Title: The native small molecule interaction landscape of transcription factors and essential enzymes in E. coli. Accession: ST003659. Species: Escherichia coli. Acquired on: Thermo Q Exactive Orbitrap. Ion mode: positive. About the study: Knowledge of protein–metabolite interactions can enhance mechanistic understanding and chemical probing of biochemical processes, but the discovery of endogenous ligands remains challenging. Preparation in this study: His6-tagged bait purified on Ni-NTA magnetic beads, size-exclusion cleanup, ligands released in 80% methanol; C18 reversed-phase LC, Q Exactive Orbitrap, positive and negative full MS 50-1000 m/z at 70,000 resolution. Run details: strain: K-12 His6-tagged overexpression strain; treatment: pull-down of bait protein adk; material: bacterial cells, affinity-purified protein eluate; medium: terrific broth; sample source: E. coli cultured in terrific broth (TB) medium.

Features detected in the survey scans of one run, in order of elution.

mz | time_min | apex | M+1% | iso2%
128.143 | 0.11 | 2.8e4 | - | -
169.000 | 0.16 | 2.5e4 | - | -
380.873 | 0.20 | 3.5e4 | - | -
332.146 | 0.24 | 3.4e4 | - | -
378.100 | 0.24 | 3.1e4 | - | -
323.172 | 0.26 | 3.4e4 | - | -
202.083 | 0.28 | 3.6e4 | - | -
220.246 | 0.28 | 3.5e4 | - | -
352.032 | 0.28 | 3.0e4 | - | -
246.077 | 0.33 | 3.5e4 | - | -
188.035 | 0.33 | 2.6e4 | - | -
307.991 | 0.35 | 3.4e4 | - | -
306.170 | 0.37 | 3.8e4 | - | -
364.148 | 0.37 | 3.0e4 | - | -
169.000 | 0.39 | 3.2e4 | - | -
284.176 | 0.39 | 3.1e4 | - | -
308.988 | 0.46 | 5.2e4 | - | -
339.007 | 0.48 | 5.7e4 | - | -
240.221 | 0.48 | 4.1e4 | - | -
118.089 | 0.52 | 1.1e5 | - | -
265.359 | 0.54 | 8.7e4 | - | -
279.172 | 0.54 | 4.0e4 | - | -
262.882 | 0.56 | 3.0e4 | - | -
503.084 | 0.56 | 2.9e4 | - | -
332.146 | 0.58 | 3.4e4 | - | -
195.912 | 0.58 | 2.9e4 | - | -
164.930 | 0.61 | 2.8e4 | - | -
279.179 | 0.65 | 3.0e4 | - | -
293.243 | 0.67 | 4.6e4 | - | -
224.256 | 0.67 | 3.1e4 | - | -
204.246 | 0.69 | 4.1e4 | - | -
305.099 | 0.71 | 5.7e4 | - | -
128.143 | 0.71 | 2.4e4 | - | -
242.045 | 0.74 | 3.1e4 | - | -
203.243 | 0.80 | 9.5e4 | - | -
290.853 | 0.82 | 1.2e5 | - | -
195.912 | 0.84 | 6.0e4 | - | -
440.855 | 1.17 | 9.5e4 | - | -
356.872 | 1.21 | 1.1e5 | - | -
272.891 | 1.21 | 1.0e5 | - | -
522.814 | 1.23 | 1.1e5 | - | -
144.138 | 1.23 | 9.9e4 | - | -
122.096 | 1.25 | 1.1e5 | - | -
257.215 | 1.27 | 1.1e5 | - | -
248.083 | 1.31 | 1.1e5 | - | -
165.136 | 1.33 | 6.6e4 | - | -
319.189 | 1.37 | 6.4e4 | - | -
238.245 | 1.39 | 8.4e4 | - | -
198.063 | 1.43 | 7.0e4 | - | -
134.117 | 1.43 | 4.8e4 | - | -
128.993 | 1.45 | 7.8e4 | - | -
108.081 | 1.45 | 6.5e4 | - | -
162.906 | 1.47 | 1.2e5 | - | -
433.020 | 1.47 | 8.2e4 | - | -
121.130 | 1.47 | 4.8e4 | - | -
392.050 | 1.49 | 1.1e5 | - | -
560.015 | 1.49 | 9.0e4 | - | -
222.086 | 1.49 | 8.4e4 | - | -
224.086 | 1.49 | 6.8e4 | - | -
202.216 | 1.49 | 6.6e4 | - | -
111.065 | 1.49 | 5.5e4 | - | -
265.136 | 1.51 | 8.8e4 | - | -
282.044 | 1.51 | 7.7e4 | - | -
204.251 | 1.53 | 6.6e4 | - | -
164.920 | 1.55 | 4.7e4 | - | -
531.147 | 1.55 | 4.7e4 | - | -
363.183 | 1.57 | 1.1e5 | - | -
141.102 | 1.57 | 8.1e4 | - | -
302.004 | 1.57 | 7.5e4 | - | -
260.063 | 1.61 | 8.6e4 | - | -
155.920 | 1.61 | 6.3e4 | - | -
341.995 | 1.61 | 5.4e4 | - | -
112.073 | 1.63 | 5.6e4 | - | -
258.216 | 1.63 | 4.4e4 | - | -
235.331 | 1.65 | 1.0e5 | - | -
235.139 | 1.65 | 9.9e4 | - | -
170.177 | 1.65 | 8.4e4 | - | -
579.934 | 1.67 | 7.1e4 | - | -
159.149 | 1.67 | 4.5e4 | - | -
877.817 | 1.69 | 4.9e4 | - | -
674.746 | 1.71 | 7.3e4 | - | -
670.801 | 1.71 | 5.6e4 | - | -
146.153 | 1.73 | 4.0e4 | - | -
608.801 | 1.75 | 6.9e4 | - | -
630.783 | 1.75 | 6.8e4 | - | -
546.801 | 1.75 | 6.1e4 | - | -
358.853 | 1.75 | 6.0e4 | - | -
652.764 | 1.75 | 5.5e4 | - | -
564.837 | 1.77 | 1.0e5 | - | -
648.819 | 1.77 | 9.5e4 | - | -
407.998 | 1.77 | 9.3e4 | - | -
473.970 | 1.77 | 8.6e4 | - | -
608.776 | 1.77 | 8.3e4 | - | -
586.819 | 1.77 | 8.0e4 | - | -
513.988 | 1.77 | 5.2e4 | - | -
117.986 | 1.77 | 4.5e4 | - | -
162.148 | 1.77 | 4.0e4 | - | -
626.837 | 1.77 | 3.6e4 | - | -
584.756 | 1.79 | 8.0e4 | - | -
240.854 | 1.79 | 6.2e4 | - | -
